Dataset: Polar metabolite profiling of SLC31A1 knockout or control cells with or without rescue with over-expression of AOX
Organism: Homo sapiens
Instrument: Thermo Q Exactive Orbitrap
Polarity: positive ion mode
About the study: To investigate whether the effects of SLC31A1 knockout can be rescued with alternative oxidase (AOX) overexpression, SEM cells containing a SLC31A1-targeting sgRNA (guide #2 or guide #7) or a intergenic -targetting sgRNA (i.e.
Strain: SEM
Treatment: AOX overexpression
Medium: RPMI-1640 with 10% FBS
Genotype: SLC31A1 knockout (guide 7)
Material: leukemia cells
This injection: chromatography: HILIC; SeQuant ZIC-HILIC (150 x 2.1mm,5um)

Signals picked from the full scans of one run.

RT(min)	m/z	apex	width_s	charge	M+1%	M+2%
4.15	200.103	5.6e4	60	-	-	-
4.15	477.106	5.5e4	48	-	-	-
4.15	144.175	4.4e4	44	-	-	-
4.15	217.082	3.9e4	12	-	-	-
4.17	128.034	1.0e5	22	-	-	-
4.17	347.107	7.4e4	19	-	-	-
4.17	271.045	6.8e4	35	-	-	-
4.17	306.081	6.2e4	19	-	-	-
4.17	188.129	3.6e4	12	-	-	-
4.20	184.108	2.4e5	37	-	-	-
4.20	218.138	6.3e4	25	-	-	-
4.20	351.081	6.2e4	26	-	-	-
4.20	252.098	6.1e4	26	-	-	-
4.20	193.143	4.6e4	57	-	-	-
4.20	753.553	4.4e4	38	-	-	-
4.20	113.023	3.8e4	10	-	-	-
4.20	256.082	3.8e4	37	-	-	-
4.20	274.103	3.2e4	13	-	-	-
4.22	215.102	3.4e5	59	1	14	-
4.22	808.579	7.6e4	29	-	-	-
4.22	245.065	4.9e4	22	-	-	-
4.22	147.055	4.6e4	16	-	-	-
4.22	341.116	4.4e4	12	-	-	-
4.25	89.997	4.3e5	28	-	-	-
4.25	210.043	1.7e5	41	-	-	-
4.25	744.549	7.4e4	21	-	-	-
4.25	246.097	5.3e4	34	-	-	-
4.25	330.117	4.9e4	12	-	-	-
4.25	159.113	3.9e4	18	-	-	-
4.25	273.108	3.6e4	12	-	-	-
4.25	403.004	3.6e4	13	-	-	-
4.25	281.113	3.5e4	22	-	-	-
4.25	193.159	3.4e4	34	-	-	-
4.25	286.103	3.1e4	22	-	-	-
4.27	301.102	1.4e5	96	-	-	-
4.27	185.084	6.5e4	25	-	-	-
4.27	184.097	5.4e4	88	-	-	-
4.27	355.063	5.3e4	25	-	-	-
4.27	384.102	4.9e4	18	-	-	-
4.27	277.129	4.4e4	31	-	-	-
4.27	222.097	4.3e4	22	-	-	-
4.27	336.023	3.6e4	32	-	-	-
4.30	576.003	1.6e5	24	-	-	-
4.30	454.054	5.0e4	43	-	-	-
4.30	259.092	4.5e4	51	-	-	-
4.30	459.067	3.2e4	9	-	-	-
4.30	240.143	3.0e4	15	-	-	-
4.32	769.548	4.9e4	29	-	-	-
4.32	785.581	3.9e4	12	-	-	-
4.35	298.102	1.1e5	66	-	-	-
4.35	394.287	5.7e4	31	-	-	-
4.35	214.119	3.7e4	16	-	-	-
4.35	331.001	3.5e4	15	-	-	-
4.35	108.068	3.4e4	15	-	-	-
4.35	280.100	3.3e4	13	-	-	-
4.37	413.982	3.6e5	25	-	-	-
4.37	164.118	5.8e4	15	-	-	-
4.37	782.562	5.4e4	37	-	-	-
4.37	830.901	4.9e4	84	-	-	-
4.37	274.103	4.7e4	21	-	-	-
4.37	136.087	4.4e4	24	-	-	-
4.37	774.592	4.3e4	40	-	-	-
4.37	209.154	4.0e4	18	-	-	-
4.37	213.106	4.0e4	12	-	-	-
4.37	341.043	4.0e4	21	-	-	-
4.37	256.129	3.9e4	25	-	-	-
4.37	114.055	3.7e4	18	-	-	-
4.37	174.095	3.5e4	21	-	-	-
4.40	759.564	6.3e4	24	-	-	-
4.40	182.129	4.7e4	21	-	-	-
4.40	198.185	3.8e4	15	-	-	-
4.40	414.979	3.2e4	10	-	-	-
4.40	302.051	3.1e4	18	-	-	-
4.40	110.060	3.0e4	15	-	-	-
4.42	150.027	4.9e4	52	-	-	-
4.42	207.124	4.4e4	44	-	-	-
4.42	126.074	3.7e4	18	-	-	-
4.42	377.261	3.3e4	18	-	-	-
4.42	326.106	3.2e4	34	-	-	-
4.44	212.103	4.3e5	19	-	-	-
4.44	187.180	1.8e5	15	-	-	-
4.44	211.169	4.9e4	15	-	-	-
4.44	367.004	3.4e4	18	-	-	-
4.44	155.107	3.3e4	13	-	-	-
4.44	142.086	3.2e4	15	-	-	-
4.47	158.117	1.6e5	22	-	-	-
4.47	130.086	3.8e4	7	-	-	-
4.47	179.064	3.4e4	24	-	-	-
4.49	413.775	3.7e4	10	-	-	-
4.49	136.112	3.5e4	50	-	-	-
4.52	241.155	1.2e5	32	-	-	-
4.52	176.071	5.0e4	29	-	-	-
4.52	813.613	4.1e4	13	-	-	-
4.52	432.278	4.0e4	31	-	-	-
4.52	108.044	3.0e4	18	-	-	-
4.54	264.078	5.6e4	37	-	-	-
4.54	229.154	3.7e4	27	-	-	-
4.57	187.108	1.4e5	32	-	-	-
4.57	237.169	4.3e4	16	-	-	-
4.57	290.095	3.9e4	27	-	-	-
4.59	384.084	4.0e4	22	-	-	-
4.59	300.201	3.8e4	47	-	-	-
4.59	250.138	3.6e4	28	-	-	-
4.59	199.071	3.0e4	9	-	-	-
4.62	207.113	4.0e4	25	-	-	-
4.62	178.097	3.8e4	19	-	-	-
4.62	91.054	3.3e4	10	-	-	-
4.62	176.121	3.3e4	7	-	-	-
4.62	178.118	3.3e4	18	-	-	-
4.64	344.226	4.6e4	41	-	-	-
4.64	234.133	4.1e4	24	-	-	-
4.64	202.180	3.7e4	29	-	-	-
4.64	185.025	3.2e4	18	-	-	-
4.67	131.049	4.7e4	16	-	-	-
4.67	294.226	3.8e4	41	-	-	-
4.67	205.071	3.6e4	13	-	-	-
4.69	221.121	2.5e5	82	-	-	-
4.69	262.092	2.0e5	24	-	-	-
4.69	111.081	1.2e5	22	-	-	-
4.69	154.097	8.2e4	29	-	-	-
4.69	152.107	6.0e4	28	-	-	-
4.69	388.253	5.1e4	40	-	-	-
4.69	187.079	4.9e4	32	-	-	-
4.69	185.056	4.8e4	21	-	-	-
4.69	158.090	4.6e4	25	-	-	-
4.69	212.149	3.8e4	34	-	-	-
4.69	288.071	3.7e4	35	-	-	-
4.69	190.086	3.5e4	27	-	-	-
4.69	172.072	3.1e4	21	-	-	-
4.72	128.101	2.8e5	24	-	-	-
4.72	118.065	9.8e4	31	-	-	-
4.72	185.083	8.2e4	29	-	-	-
4.72	396.978	8.0e4	38	-	-	-
4.72	184.080	4.9e4	18	-	-	-
4.72	142.074	3.5e4	12	-	-	-
4.72	103.054	3.5e4	15	-	-	-
4.72	124.059	3.3e4	16	-	-	-
4.72	202.095	3.0e4	12	-	-	-
4.74	380.963	8.0e4	38	-	-	-
4.74	251.102	3.3e4	28	-	-	-
4.76	217.140	6.8e4	27	-	-	-
4.76	240.087	5.9e4	107	-	-	-
4.76	150.065	5.5e4	53	-	-	-
4.76	136.039	3.8e4	37	-	-	-
4.76	211.108	3.6e4	19	-	-	-
4.76	255.109	3.5e4	18	-	-	-
4.79	413.775	6.6e4	15	-	-	-
4.79	140.080	5.6e4	31	-	-	-
4.79	231.124	3.1e4	18	-	-	-
4.84	199.116	4.2e4	29	-	-	-
4.86	89.995	2.3e5	18	-	-	-
4.86	273.119	8.5e4	27	-	-	-
4.86	144.175	3.4e4	15	-	-	-
4.89	90.108	2.5e5	35	-	-	-
4.89	103.500	8.9e4	75	-	-	-
4.89	90.218	8.4e4	34	-	-	-
4.89	940.002	8.0e4	72	1	52	-
4.89	257.066	6.6e4	9	-	-	-
4.89	90.219	4.5e4	34	-	-	-
4.89	121.069	4.1e4	49	-	-	-
4.89	90.217	3.9e4	68	-	-	-
4.89	870.939	3.6e4	31	-	-	-
4.91	491.982	1.2e5	153	-	-	-
4.91	417.996	8.7e4	37	-	-	-
4.91	336.023	5.4e4	32	-	-	-
4.91	350.985	5.4e4	24	-	-	-
4.91	338.034	5.2e4	81	-	-	-
4.91	339.026	5.0e4	43	-	-	-
4.91	211.169	3.5e4	19	-	-	-
4.91	200.165	3.3e4	28	-	-	-
4.94	209.154	3.9e4	38	-	-	-
4.94	267.097	3.7e4	19	-	-	-
4.96	546.030	5.7e4	47	-	-	-
4.96	413.951	4.9e4	28	-	-	-
4.96	217.107	3.3e4	10	-	-	-
4.96	342.128	3.0e4	22	-	-	-
4.98	414.050	5.6e4	10	-	-	-
4.98	311.179	3.2e4	24	-	-	-
5.01	337.030	3.0e5	88	-	-	-
5.01	319.019	8.8e4	81	-	-	-
5.01	414.223	7.1e4	9	-	-	-
5.01	198.185	3.8e4	28	-	-	-
5.01	216.123	3.6e4	7	-	-	-
5.01	85.028	3.0e4	37	-	-	-
5.03	195.088	5.7e4	78	-	-	-
5.03	245.095	4.1e4	21	-	-	-
5.03	154.061	4.1e4	16	-	-	-
5.03	459.974	3.7e4	50	-	-	-
5.03	145.985	3.2e4	19	-	-	-
5.06	398.975	6.1e4	46	-	-	-
5.06	355.112	4.3e4	25	-	-	-
5.06	167.154	3.4e4	28	-	-	-
5.08	157.061	2.1e5	74	-	-	-
5.08	209.059	1.7e5	34	-	-	-
5.08	198.087	1.0e5	25	-	-	-
5.11	178.050	4.5e4	37	-	-	-
5.13	91.054	3.0e4	7	-	-	-
5.18	124.022	9.6e4	47	-	-	-
5.18	112.022	5.9e4	12	-	-	-
5.18	214.032	5.2e4	25	-	-	-
